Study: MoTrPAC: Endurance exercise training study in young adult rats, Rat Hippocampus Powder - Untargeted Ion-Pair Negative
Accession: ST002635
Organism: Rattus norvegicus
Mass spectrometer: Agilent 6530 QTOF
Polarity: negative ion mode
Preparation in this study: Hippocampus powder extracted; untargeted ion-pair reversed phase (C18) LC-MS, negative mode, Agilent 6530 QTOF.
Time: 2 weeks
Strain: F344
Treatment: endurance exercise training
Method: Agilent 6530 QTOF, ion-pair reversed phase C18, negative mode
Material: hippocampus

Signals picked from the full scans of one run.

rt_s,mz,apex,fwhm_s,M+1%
61,667.009,5.1e3,12,-
61,905.001,5.0e3,7,-
63,952.930,5.4e3,8,-
64,479.001,1.2e4,6,-
66,712.935,1.2e5,6,17
66,696.959,1.1e5,8,16
66,614.953,1.1e5,6,17
66,794.940,1.1e5,8,21
66,810.915,9.3e4,6,21
66,892.921,8.0e4,8,24
66,778.965,7.9e4,8,22
66,630.927,7.6e4,8,16
66,908.896,6.5e4,6,23
66,990.903,6.5e4,6,29
66,876.946,6.4e4,8,26
66,728.909,6.2e4,8,21
66,516.972,6.0e4,8,16
66,974.927,5.9e4,8,28
66,434.966,5.3e4,6,12
66,532.946,5.2e4,8,14
66,1072.908,4.9e4,8,34
66,826.890,4.4e4,6,23
66,958.953,4.0e4,6,26
66,1088.883,4.0e4,6,41
66,860.972,4.0e4,6,22
66,1006.877,3.9e4,8,31
66,321.011,3.8e4,6,10
66,1056.932,3.7e4,8,36
66,336.985,3.6e4,6,11
66,1170.889,3.4e4,8,44
66,1154.913,2.9e4,10,48
66,924.871,2.6e4,6,25
66,1104.859,2.3e4,6,38
66,1186.864,2.3e4,8,54
66,1040.957,2.1e4,8,30
66,646.902,2.1e4,9,21
66,450.940,2.0e4,9,16
66,1138.937,1.7e4,10,39
66,352.959,1.7e4,8,-
66,239.004,1.7e4,6,-
66,744.883,1.7e4,6,19
66,548.921,1.6e4,8,17
66,305.036,1.6e4,6,-
66,1022.851,1.5e4,7,31
66,994.901,9.5e3,8,23
66,896.921,9.4e3,8,-
66,814.914,9.4e3,6,23
66,912.896,9.1e3,6,27
66,842.865,8.9e3,6,-
66,1122.895,8.3e3,6,-
66,798.938,8.1e3,9,22
66,1120.833,8.0e3,7,-
66,830.889,7.1e3,6,-
66,732.907,6.7e3,7,-
66,1179.882,6.6e3,7,71
66,1024.910,6.5e3,6,58
66,880.943,6.3e3,11,-
66,844.864,6.3e3,6,-
66,1190.865,5.9e3,8,39
66,618.952,5.4e3,10,-
66,634.927,5.3e3,8,-
66,1105.917,4.9e3,9,-
66,928.869,4.8e3,8,-
66,940.846,4.8e3,6,-
67,141.023,1.0e5,7,6
67,598.979,8.8e4,6,17
67,680.984,6.0e4,11,18
67,418.992,5.4e4,6,14
67,500.998,3.9e4,6,-
67,583.003,3.8e4,8,-
67,156.998,3.5e4,6,-
67,762.992,3.3e4,6,19
67,403.017,2.7e4,6,12
67,942.976,2.0e4,10,27
67,223.029,1.5e4,8,-
67,1122.961,1.1e4,8,34
67,716.934,9.5e3,6,-
67,1122.831,7.3e3,6,-
67,1113.911,7.2e3,7,87
67,1108.862,5.9e3,6,-
67,1129.891,5.9e3,6,113
67,1178.881,5.3e3,6,-
67,1162.904,4.9e3,10,-
68,59.017,1.1e4,11,-
68,1121.908,6.8e3,7,-
73,145.062,6.0e4,3,6
73,214.049,1.8e4,3,-
73,325.125,6.6e3,3,-
74,402.165,2.4e4,4,17
74,471.152,7.6e3,4,-
74,659.267,5.8e3,4,-
75,381.111,5.6e4,5,-
75,631.139,4.0e4,4,-
75,756.153,4.0e4,4,-
75,881.167,3.4e4,4,-
75,624.066,2.3e4,3,-
75,964.136,1.6e4,4,-
75,763.227,1.5e4,3,-
75,971.210,1.3e4,4,-
75,589.093,1.3e4,4,-
75,714.108,1.0e4,4,-
75,883.166,9.9e3,4,-
75,721.180,9.9e3,4,-
75,846.194,9.8e3,4,33
75,758.152,8.3e3,4,-
75,633.138,8.0e3,3,-
76,499.052,3.8e4,4,15
76,887.220,2.5e4,3,-
76,506.124,2.0e4,5,-
76,79.958,7.3e3,9,-
77,249.022,7.7e4,6,8
77,636.176,4.0e4,3,-
77,505.106,3.7e4,4,-
77,630.121,3.5e4,3,-
77,892.259,2.6e4,3,-
77,637.191,2.3e4,4,-
77,761.190,1.8e4,4,-
77,762.208,1.8e4,3,-
77,893.274,1.6e4,4,-
77,768.261,1.4e4,4,-
77,1148.343,7.9e3,4,-
77,339.063,5.7e3,6,-
78,124.008,8.5e4,9,-
78,511.161,3.2e4,4,19
78,773.299,2.4e4,4,35
78,905.384,1.8e4,4,32
78,898.314,1.6e4,4,48
78,1160.453,1.5e4,3,61
78,767.245,1.2e4,4,-
78,380.092,1.1e4,4,-
78,643.248,1.0e4,4,30
78,1154.399,7.6e3,3,-
78,1023.328,7.3e3,3,-
78,1029.384,6.7e3,3,-
79,779.355,1.4e5,5,33
79,1172.563,6.6e4,5,55
79,648.285,3.5e4,5,35
79,386.146,2.4e4,5,-
79,517.216,2.3e4,5,20
79,904.369,1.8e4,4,-
79,910.424,1.5e4,5,49
79,255.077,1.4e4,5,-
79,1166.507,1.2e4,4,60
79,387.164,1.2e4,6,-
79,1035.437,8.7e3,4,45
79,642.230,7.5e3,4,-
80,1178.617,3.8e4,4,53
80,654.340,3.2e4,4,24
80,785.410,3.2e4,4,27
80,392.201,2.8e4,4,11
80,130.063,1.8e4,5,-
80,523.271,1.6e4,4,23
80,261.132,1.3e4,5,12
80,88.041,1.2e4,5,-
80,916.478,1.1e4,4,37
80,1047.549,7.2e3,4,-
81,595.317,8.5e3,4,-
81,857.456,7.5e3,4,-
81,851.402,6.4e3,4,-
84,637.213,5.9e3,5,-
85,736.185,9.9e3,5,21
85,323.078,8.4e3,12,13
85,595.166,7.5e3,4,-
85,647.163,7.5e3,8,22
85,778.232,6.1e3,4,-
85,877.205,5.8e3,4,29
85,919.251,5.4e3,4,32
85,1060.269,5.1e3,4,-
86,605.116,2.1e4,12,16
86,464.097,2.0e4,12,16
86,281.031,1.9e4,15,8
86,140.012,1.3e4,17,-
86,788.182,9.7e3,10,24
86,929.201,7.8e3,11,-
87,887.154,8.7e3,14,27
87,1028.172,6.6e3,14,-
87,1070.220,5.5e3,11,28
88,768.117,5.8e3,14,25
91,1050.155,5.3e3,14,25
92,909.136,5.2e3,14,-
93,1191.173,4.9e3,13,-
94,845.107,8.3e3,14,19
96,444.032,6.4e3,15,12
121,135.031,7.6e3,12,12
133,151.026,1.5e4,14,-
143,374.157,3.1e4,8,24
143,380.176,7.5e3,8,22
143,283.164,6.1e3,8,-
144,396.138,1.4e4,9,18
144,430.223,5.6e3,8,-
144,561.170,5.5e3,8,-
145,243.062,3.4e4,10,12
145,549.214,5.5e3,9,24
147,487.131,3.4e4,10,23
147,116.929,1.3e4,19,-
156,980.017,2.7e5,4,23
156,1037.931,5.3e4,4,34
156,955.972,1.8e4,3,-
156,982.993,1.8e4,4,23
156,1051.946,1.1e4,4,29
